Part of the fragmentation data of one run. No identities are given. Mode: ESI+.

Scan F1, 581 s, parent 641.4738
101.069  7
125.103  7
149.081  7
150.100  7
165.091  8
172.117  8
216.132  12
217.120  10
234.148  41
235.136  31
253.140  18
262.143  33
262.258  7
280.154  100
281.161  14
298.166  35
312.156  8
335.190  8
410.287  10
477.322  16
478.319  9
584.393  7

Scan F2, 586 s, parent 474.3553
123.081  9
168.102  6
197.077  7
204.113  5
232.088  6
249.068  15
305.130  35
361.188  64
362.229  32
363.228  6
417.256  5
472.343  7
474.355  100

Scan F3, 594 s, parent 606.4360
177.088  9
189.122  12
217.125  24
234.148  9
235.132  22
258.147  64
259.151  15
276.159  100
277.161  13
304.154  8
322.164  52
323.165  12
336.182  59
337.178  9
364.174  32
382.190  12
434.289  50
435.291  16
448.303  8
494.311  12
495.313  10
606.434  57

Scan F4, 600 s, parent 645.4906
112.081  7
242.112  6
301.114  7
326.227  7
376.233  5
430.381  8
470.311  6
473.352  5
475.269  5
645.490  100

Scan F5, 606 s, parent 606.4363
96.043  2
157.098  2
217.121  3
235.131  4
258.148  3
262.144  3
263.129  3
263.147  2
276.158  32
277.161  3
304.152  15
305.157  3
322.163  100
323.169  14
324.169  3
388.283  7
416.277  3
434.288  23
435.292  5
546.418  8
547.415  5
606.434  7

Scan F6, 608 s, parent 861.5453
164.999  5
184.072  100
185.079  7
186.081  6
367.220  5
391.317  6
415.180  8
415.206  6
471.236  28
472.238  6
473.229  4
473.347  5
527.297  5
563.238  5
581.234  6
603.539  7
638.303  4
675.345  9
675.534  5
717.717  4
731.401  5
858.727  5

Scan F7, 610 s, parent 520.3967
131.082  6
149.097  7
181.125  4
184.072  12
190.129  7
191.106  22
192.108  5
209.118  11
219.101  6
232.137  11
236.125  4
250.142  100
251.146  19
254.134  4
278.133  34
279.139  6
296.149  20
297.147  5
408.271  16
409.307  4
503.329  3
520.396  49

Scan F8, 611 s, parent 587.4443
137.059  2
177.088  100
178.093  6
179.099  5
193.045  2
193.119  26
194.122  9
213.078  3
221.115  6
233.166  3
265.179  5
281.170  6
283.171  2
309.201  10
310.202  3
311.215  2
325.236  3
337.228  10
441.320  9
442.316  3
479.263  2
498.387  3

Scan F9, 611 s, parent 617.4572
177.087  100
178.083  5
193.116  24
207.141  5
237.144  7
237.189  5
249.141  5
265.176  18
266.174  7
281.167  11
285.201  5
286.179  6
309.202  19
337.231  10
338.233  7
339.250  7
381.261  9
397.293  6
441.313  5
469.343  6
470.355  5
615.462  14

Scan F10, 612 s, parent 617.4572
104.111  7
177.087  100
177.124  6
178.089  12
193.117  13
221.122  7
237.147  4
249.154  5
265.175  27
266.176  5
281.170  15
281.201  5
309.199  14
310.211  6
337.236  11
345.212  5
353.233  6
374.207  5
391.226  8
441.317  12
469.343  4
503.371  4

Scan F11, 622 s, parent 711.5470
111.078  4
146.981  5
173.080  7
184.073  100
185.082  16
186.074  16
254.197  7
262.103  6
310.172  4
337.276  5
379.308  4
423.317  4
438.347  3
480.324  7
481.344  5
497.330  7
498.462  3
539.810  5
575.491  11
708.545  4

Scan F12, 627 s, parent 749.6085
109.101  1
121.100  1
184.073  100
185.075  9
186.077  1
203.181  2
269.225  1
294.315  1
307.297  4
337.275  1
361.270  21
362.278  4
387.282  2
389.304  4
392.290  6
466.321  2
605.550  12
606.549  7
607.552  3
611.533  3
746.602  4
747.614  3

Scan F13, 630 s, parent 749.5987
164.011  1
184.073  100
185.076  11
186.078  2
203.180  2
269.231  1
294.320  2
307.296  1
359.250  1
361.275  21
362.274  2
364.261  3
389.304  3
392.294  5
605.551  12
606.555  7
607.553  2
611.536  3
612.550  2
745.600  1
746.607  4
747.612  3

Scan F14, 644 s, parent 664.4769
188.143  6
216.143  5
279.145  8
319.228  6
324.197  6
362.188  6
372.267  5
380.212  5
381.199  7
382.207  7
390.269  7
391.263  5
396.244  8
405.172  5
432.795  5
440.230  10
446.323  6
492.337  5
506.335  7
552.354  16
662.511  6
664.477  100

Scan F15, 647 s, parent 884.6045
184.074  57
268.011  9
309.143  8
627.537  8
669.458  7
680.416  7
881.094  6
882.640  5
883.055  5
884.607  100

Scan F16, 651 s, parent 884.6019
118.085  4
184.073  22
185.076  5
383.164  5
546.539  3
594.484  4
627.542  4
880.703  4
882.586  4
884.603  100

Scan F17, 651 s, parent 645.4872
135.112  4
167.110  4
177.086  100
178.089  7
190.121  5
193.121  14
204.095  5
237.141  4
249.146  5
258.142  4
264.263  6
265.173  21
276.156  5
309.199  31
318.232  4
327.209  5
337.231  42
338.239  8
381.269  3
425.329  4
469.336  5
470.351  5

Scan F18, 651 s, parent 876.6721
124.998  6
184.072  100
184.126  7
518.448  5
693.645  4
738.501  5
806.555  6
813.568  10
815.590  3
817.518  5
817.654  4
818.616  3
872.628  4
874.664  17
876.679  27

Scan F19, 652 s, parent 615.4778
163.152  2
177.088  100
178.091  13
193.122  29
194.121  8
195.064  2
195.124  2
209.162  2
250.144  2
259.090  2
265.177  3
279.165  2
309.203  12
325.239  2
337.234  18
338.238  7
354.268  2
381.243  2
469.352  21
470.350  5
497.383  2
582.533  2

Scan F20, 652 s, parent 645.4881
152.109  4
177.086  100
184.085  5
190.118  9
193.120  21
194.123  5
245.131  5
263.196  5
265.177  25
286.143  11
309.201  21
310.198  7
322.162  5
337.235  25
338.239  8
354.261  4
378.233  11
425.316  7
469.342  19
497.368  5
536.374  5
643.503  7

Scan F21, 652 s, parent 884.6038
184.074  14
627.529  3
760.523  4
880.651  3
880.727  3
884.608  100

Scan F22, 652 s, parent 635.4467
184.071  8
196.065  7
268.297  5
318.203  4
318.250  5
368.352  6
409.176  4
411.189  5
521.304  15
522.318  5
523.315  24
523.480  8
577.392  5
579.384  5
633.436  44
635.443  100

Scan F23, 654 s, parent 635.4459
169.054  6
196.066  4
241.073  4
307.151  3
359.253  3
393.181  4
409.182  3
410.187  3
521.316  3
523.325  21
633.429  15
633.525  3
635.448  100

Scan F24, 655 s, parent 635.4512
86.106  4
134.071  3
170.079  3
241.068  6
265.242  3
266.287  4
366.365  3
368.388  4
411.192  3
521.311  13
522.306  9
523.322  9
525.341  4
554.510  4
577.456  4
633.436  30
635.447  100

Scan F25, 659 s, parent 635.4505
184.072  4
197.149  7
268.299  5
285.175  5
339.302  4
347.209  4
370.326  4
411.179  4
424.308  5
480.506  5
521.305  16
522.317  5
523.326  11
591.434  4
633.331  5
633.430  100
635.450  69

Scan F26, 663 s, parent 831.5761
109.099  4
146.987  3
184.074  100
185.072  4
186.088  3
203.176  3
206.127  3
242.921  3
298.144  3
339.282  4
361.271  4
518.409  3
651.518  4
653.583  3
771.530  3
775.522  7
777.576  3
827.668  4
828.536  6
828.659  4
829.576  6
831.582  22

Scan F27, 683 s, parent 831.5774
125.009  4
146.986  5
184.073  100
185.072  12
319.087  5
334.168  6
361.270  6
407.242  5
479.330  4
650.514  4
650.603  5
651.526  13
652.539  4
652.586  5
664.555  4
773.505  5
775.527  9
827.665  5
828.557  8
829.556  7
829.589  8
831.581  15

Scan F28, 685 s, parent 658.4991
179.066  6
184.068  3
192.132  3
198.083  4
207.068  10
225.074  4
226.094  3
258.112  3
264.119  3
388.252  4
414.223  3
416.238  5
432.232  8
433.239  5
434.243  5
544.361  18
545.365  3
546.381  13
547.379  7
549.340  4
656.487  77
658.501  100

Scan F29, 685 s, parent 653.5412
163.122  9
168.106  10
190.117  21
191.104  10
192.138  26
220.100  10
234.111  11
262.105  34
264.124  100
265.124  13
280.114  41
282.132  34
283.131  17
320.117  13
380.313  12
389.251  10
392.243  10
414.217  11
432.225  14
544.358  31
545.357  9
651.484  13

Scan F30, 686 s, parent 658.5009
113.132  1
219.134  1
225.076  3
227.088  3
298.214  1
303.112  2
313.209  1
320.112  3
370.220  2
390.306  1
432.233  7
433.241  1
434.244  5
500.363  3
544.360  15
544.444  1
545.359  5
546.380  22
547.378  6
548.377  2
656.489  55
658.503  100

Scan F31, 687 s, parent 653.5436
190.122  29
192.135  14
218.117  9
220.096  19
221.101  8
225.077  8
234.113  7
236.127  25
246.103  7
262.106  51
264.123  100
265.125  30
280.115  22
282.132  42
283.135  6
320.105  7
407.299  6
432.234  13
544.371  21
546.377  11
590.464  6
594.508  6

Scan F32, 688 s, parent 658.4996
171.108  1
192.140  2
207.066  1
225.075  4
227.091  2
264.116  1
265.129  2
322.126  2
417.233  1
432.248  1
434.254  5
436.268  1
500.359  1
528.365  1
544.352  5
545.361  3
546.375  20
547.377  8
548.386  4
549.376  1
656.485  12
658.499  100

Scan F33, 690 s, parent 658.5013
133.063  1
169.054  1
184.080  1
185.076  1
192.132  1
227.091  2
235.147  1
264.122  2
265.126  2
322.134  2
416.240  1
434.263  1
434.301  1
435.249  1
544.374  1
546.379  16
546.468  1
547.382  7
548.385  2
563.441  1
656.480  4
658.501  100

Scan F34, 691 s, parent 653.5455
133.097  5
150.093  7
163.107  8
173.094  6
184.079  12
190.120  21
191.125  9
192.138  35
194.153  6
207.064  6
208.130  10
209.116  5
218.116  20
236.130  37
254.276  6
264.123  100
265.126  28
282.138  28
282.175  6
317.216  5
325.263  6
546.379  11

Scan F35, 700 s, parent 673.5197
115.076  7
177.089  100
178.093  9
184.073  65
193.118  12
194.123  10
202.160  6
249.142  11
265.177  53
309.206  6
337.234  49
338.237  6
358.299  5
413.313  8
425.325  17
427.327  5
432.307  7
459.323  5
497.374  15
498.384  8
659.591  7
671.486  7

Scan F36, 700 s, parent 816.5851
87.092  3
104.106  2
125.001  4
146.982  3
184.072  100
184.122  3
185.076  11
186.082  4
552.331  2
735.510  2
755.483  5
755.540  2
756.518  2
757.509  5
758.337  2
758.533  4
760.525  3
812.623  8
813.622  7
814.593  4
814.644  4
816.594  4

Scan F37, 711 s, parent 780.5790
146.982  39
155.013  9
184.074  100
185.025  7
185.080  7
323.273  7
335.340  9
337.265  11
361.272  17
361.307  7
362.275  6
389.301  14
390.304  8
392.282  8
420.325  11
445.328  10
510.295  10
597.500  14
598.479  11
639.571  15
723.502  12
778.560  7

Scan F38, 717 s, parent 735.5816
95.082  2
184.074  100
185.077  13
186.082  2
279.134  4
280.153  2
297.151  2
340.293  2
361.274  2
391.262  22
392.262  3
409.265  3
410.267  2
521.394  9
522.400  4
539.399  2
597.515  2
606.459  2
626.428  2
651.536  7
732.570  2
735.584  8

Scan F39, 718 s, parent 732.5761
122.100  1
184.073  100
184.111  2
185.079  12
263.240  2
265.252  2
280.277  1
294.323  2
337.273  4
338.277  5
339.288  10
340.292  3
391.260  12
393.294  2
409.268  2
493.396  2
521.402  6
522.400  2
623.471  2
652.519  2
728.556  1
730.577  1

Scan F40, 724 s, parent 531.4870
164.009  7
237.103  6
253.196  6
264.264  7
283.263  19
284.285  5
324.285  9
389.310  8
409.279  10
475.344  5
531.489  100

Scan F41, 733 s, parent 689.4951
184.076  24
239.053  8
280.260  8
316.146  6
381.260  6
398.223  11
439.258  6
466.247  10
533.389  10
577.373  50
578.402  6
599.529  7
687.616  5
689.494  100

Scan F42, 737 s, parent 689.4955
104.107  4
184.072  23
222.057  3
239.047  3
276.124  2
279.134  2
317.199  2
354.131  3
409.191  3
465.252  11
466.254  2
577.372  28
577.882  4
578.375  9
579.392  5
620.498  4
686.119  3
686.413  2
686.548  3
686.590  4
689.493  100

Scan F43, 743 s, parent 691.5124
120.079  1
152.044  1
169.052  1
184.073  18
185.091  2
197.071  1
213.075  1
243.070  1
407.234  1
411.279  1
450.257  1
467.257  3
468.268  1
577.371  4
579.113  1
579.384  12
580.394  3
636.449  1
674.114  1
689.496  31
691.511  100

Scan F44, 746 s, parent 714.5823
109.101  7
121.098  5
146.981  11
184.072  100
241.070  8
241.112  12
263.227  6
297.162  7
315.152  7
317.140  6
338.277  7
339.284  25
353.306  7
444.306  8
529.448  10
532.482  8
577.502  5
645.542  7
653.442  11
711.557  8

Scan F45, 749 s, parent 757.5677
86.096  1
146.980  4
164.006  1
184.073  100
185.083  3
299.060  2
339.290  1
561.389  1
573.489  2
616.572  1
645.443  2
697.480  2
757.565  23

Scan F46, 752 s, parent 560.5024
162.145  4
165.088  5
166.094  4
177.082  5
276.229  4
389.267  4
560.505  100

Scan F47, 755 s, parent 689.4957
169.047  4
184.073  16
195.069  2
223.063  2
239.052  3
240.059  2
241.069  7
280.043  2
317.205  4
325.292  2
353.124  3
447.225  3
465.238  4
503.303  2
521.286  2
577.369  24
578.370  3
578.488  2
579.383  6
580.517  2
649.432  2
689.498  100

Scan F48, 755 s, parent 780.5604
109.101  4
131.084  3
133.099  5
146.982  13
184.073  100
290.145  3
336.144  6
337.273  5
361.271  9
387.294  3
389.309  15
439.218  3
441.235  5
577.543  6
597.483  19
598.497  5
599.507  13
721.482  14
722.484  9
723.497  10
778.577  5
780.549  22

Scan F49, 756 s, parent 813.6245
146.980  2
164.992  3
184.073  100
184.127  2
185.076  8
265.254  3
469.258  3
607.570  2
626.530  4
627.520  5
628.545  3
635.631  2
750.528  4
751.528  10
752.528  4
754.532  5
755.507  3
756.572  2
809.599  4
810.596  14
811.603  9
813.617  4

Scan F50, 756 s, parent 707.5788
86.093  5
97.103  5
109.098  3
181.099  4
184.073  100
185.077  12
297.110  4
297.221  3
339.284  4
340.288  4
367.258  4
523.386  4
563.554  3
646.550  4
649.486  3
662.429  3
703.508  3
704.448  3
704.528  6
704.573  3
705.466  5
705.541  11

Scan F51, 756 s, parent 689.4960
141.049  2
155.068  3
169.050  2
184.075  19
185.073  2
195.062  2
197.079  2
222.057  2
241.075  5
317.215  2
447.325  3
459.299  2
465.242  8
497.027  2
549.496  2
560.508  3
561.501  4
577.376  16
578.372  6
579.388  5
580.401  2
689.499  100

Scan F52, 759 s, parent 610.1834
149.045  10
171.116  6
221.081  8
222.087  7
239.095  38
268.002  8
281.053  24
285.012  50
299.062  41
301.060  9
303.019  7
326.307  6
345.988  6
355.072  100
356.069  49
357.073  15
373.077  9
376.106  7
418.996  20
420.000  12
422.016  7
608.504  7

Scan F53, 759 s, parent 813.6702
86.095  3
146.982  9
184.073  100
185.075  8
207.997  7
279.266  3
474.411  2
506.356  2
604.545  3
626.524  4
627.523  4
628.534  4
629.536  4
631.498  2
751.528  6
752.535  8
755.502  5
757.515  5
759.531  2
809.592  4
810.610  15
811.598  12

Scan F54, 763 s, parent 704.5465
95.084  4
125.001  4
149.126  4
184.072  100
185.075  8
245.113  4
279.266  5
286.146  7
304.149  4
322.166  11
339.288  26
340.289  12
350.153  6
364.266  8
434.290  12
462.291  12
561.531  6
563.546  8
574.410  7
645.495  5
701.889  4
704.541  13

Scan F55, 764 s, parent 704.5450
184.073  100
185.076  7
190.120  11
217.118  4
245.121  7
276.162  5
286.146  14
304.158  15
322.165  24
323.166  8
335.218  4
339.290  21
340.301  4
341.295  3
350.155  9
351.171  7
357.071  4
434.292  17
462.287  31
480.300  6
574.448  4
704.547  18

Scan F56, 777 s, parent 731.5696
86.094  5
124.998  4
135.116  4
184.073  100
184.125  2
185.076  6
267.292  2
294.309  2
307.305  5
337.272  19
338.277  11
339.291  8
340.288  7
341.293  4
392.286  4
462.303  3
587.534  2
589.557  5
592.545  3
669.486  4
670.506  2
728.552  3

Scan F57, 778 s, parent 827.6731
184.073  100
185.071  15
255.053  4
472.352  4
671.463  4
689.571  4
691.669  5
703.454  6
764.543  4
765.581  4
768.496  15
768.565  5
769.476  5
781.565  5
783.519  5
806.568  4
823.638  9
824.661  4
825.550  4
825.673  5

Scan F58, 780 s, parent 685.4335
184.072  2
184.127  1
317.214  1
496.272  1
498.279  1
552.337  2
553.326  1
553.407  1
608.383  1
609.389  1
665.463  1
685.434  100

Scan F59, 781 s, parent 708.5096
184.073  94
207.129  5
439.212  7
440.201  8
463.282  7
495.267  67
496.265  16
497.267  7
551.329  93
551.406  7
552.329  45
607.387  98
608.390  38
609.403  12
639.526  8
653.436  5
653.484  5
663.450  100
664.459  36
665.457  13
666.475  6
705.538  7

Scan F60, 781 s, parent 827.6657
131.059  5
146.983  11
163.089  4
165.112  16
166.098  5
184.074  100
184.132  7
185.078  14
343.189  4
362.277  5
442.327  5
496.824  6
591.519  4
649.635  4
768.466  7
768.619  4
775.387  4
811.566  5
824.547  5
825.555  5
825.660  8
825.992  4

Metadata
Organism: Homo sapiens
MS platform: maXis
Extract: ethyl acetate and methanol
Material: sputum
Method: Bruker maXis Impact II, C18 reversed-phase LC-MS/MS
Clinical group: cystic fibrosis
Data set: Longitudinal CF Sputum Samples
